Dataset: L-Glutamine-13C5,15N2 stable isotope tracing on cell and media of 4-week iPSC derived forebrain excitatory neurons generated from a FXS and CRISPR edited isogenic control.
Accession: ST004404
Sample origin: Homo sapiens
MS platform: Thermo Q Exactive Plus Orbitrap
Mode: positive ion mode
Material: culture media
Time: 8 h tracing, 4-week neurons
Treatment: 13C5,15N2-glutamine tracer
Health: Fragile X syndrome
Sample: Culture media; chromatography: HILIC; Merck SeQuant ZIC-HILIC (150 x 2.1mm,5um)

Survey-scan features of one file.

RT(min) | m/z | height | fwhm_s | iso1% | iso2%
4.79 | 232.119 | 6.9e4 | 19 | - | -
4.79 | 234.185 | 6.5e4 | 13 | - | -
4.82 | 91.055 | 4.9e5 | 17 | - | -
4.82 | 541.148 | 4.0e5 | 19 | 21 | -
4.82 | 167.084 | 3.0e5 | 14 | - | -
4.82 | 371.086 | 2.6e5 | 30 | - | -
4.82 | 171.103 | 2.3e5 | 16 | - | -
4.82 | 208.118 | 2.0e5 | 23 | - | -
4.82 | 192.102 | 1.5e5 | 16 | - | -
4.82 | 408.037 | 9.6e4 | 20 | - | -
4.82 | 190.050 | 8.9e4 | 30 | - | -
4.82 | 236.073 | 8.2e4 | 39 | - | -
4.82 | 159.149 | 8.0e4 | 101 | - | -
4.82 | 725.056 | 8.0e4 | 19 | - | -
4.82 | 227.139 | 6.5e4 | 16 | - | -
4.84 | 120.076 | 4.3e5 | 16 | - | -
4.84 | 121.078 | 1.9e5 | 19 | - | -
4.84 | 125.098 | 1.5e5 | 14 | - | -
4.84 | 144.138 | 1.5e5 | 30 | - | -
4.84 | 161.107 | 1.1e5 | 19 | - | -
4.84 | 106.065 | 1.1e5 | 13 | - | -
4.84 | 276.137 | 1.0e5 | 23 | - | -
4.84 | 561.084 | 7.7e4 | 13 | - | -
4.84 | 133.079 | 7.6e4 | 17 | - | -
4.84 | 263.110 | 7.4e4 | 24 | - | -
4.84 | 166.155 | 7.4e4 | 13 | - | -
4.84 | 120.123 | 6.3e4 | 13 | - | -
4.84 | 788.615 | 6.3e4 | 10 | - | -
4.84 | 200.128 | 6.2e4 | 13 | - | -
4.87 | 294.155 | 9.4e5 | 22 | 20 | -
4.87 | 73.077 | 7.8e5 | 9 | - | -
4.87 | 223.119 | 5.0e5 | 49 | - | -
4.87 | 164.067 | 2.5e5 | 110 | - | -
4.87 | 159.028 | 1.4e5 | 10 | - | -
4.87 | 150.063 | 8.2e4 | 16 | - | -
4.87 | 229.155 | 8.0e4 | 29 | - | -
4.87 | 157.170 | 7.6e4 | 40 | - | -
4.87 | 311.269 | 5.9e4 | 11 | - | -
4.89 | 276.144 | 4.2e5 | 19 | - | -
4.89 | 224.112 | 2.2e5 | 39 | - | -
